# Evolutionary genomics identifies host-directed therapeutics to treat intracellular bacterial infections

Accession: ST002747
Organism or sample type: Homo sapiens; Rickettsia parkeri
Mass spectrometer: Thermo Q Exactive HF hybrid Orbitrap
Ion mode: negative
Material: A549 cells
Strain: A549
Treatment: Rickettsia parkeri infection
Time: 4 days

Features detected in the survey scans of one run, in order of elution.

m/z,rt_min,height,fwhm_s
495.4422,3.85,2.7e5,5
717.2476,3.85,2.5e5,3
887.4929,3.87,3.1e5,5
488.3779,3.88,8.2e5,3
397.3321,3.88,6.7e5,4
1137.6904,3.88,4.0e5,3
802.3088,3.88,3.2e5,3
766.5258,3.88,2.0e5,2
952.4960,3.88,2.2e5,3
935.5075,3.88,2.1e5,3
792.5775,3.88,2.0e5,4
726.2657,3.89,1.3e6,3
704.4518,3.89,9.4e5,6
949.5224,3.89,7.3e5,3
301.7955,3.89,3.7e5,5
518.3520,3.90,8.5e5,3
587.3289,3.90,2.7e5,4
794.5925,3.90,2.3e5,4
301.7910,3.91,5.0e5,6
562.2245,3.91,4.3e5,3
677.3919,3.91,2.0e5,8
780.5744,3.91,2.0e5,3
459.3268,3.91,9.7e5,3
588.4041,3.91,5.4e5,4
925.5223,3.91,5.1e5,4
691.4565,3.92,7.1e5,4
634.3455,3.92,3.2e5,22
1169.7160,3.92,2.9e5,3
818.5934,3.94,5.7e5,4
901.5479,3.94,3.8e5,4
804.5783,3.94,3.0e5,4
646.3114,3.94,2.3e5,3
714.5167,3.94,2.3e5,4
622.4458,3.94,2.2e5,3
813.5381,3.94,2.0e5,4
717.5198,3.94,1.5e6,3
641.4109,3.94,6.0e5,3
727.2694,3.94,4.3e5,3
625.4154,3.94,3.8e5,3
799.5277,3.94,2.2e5,4
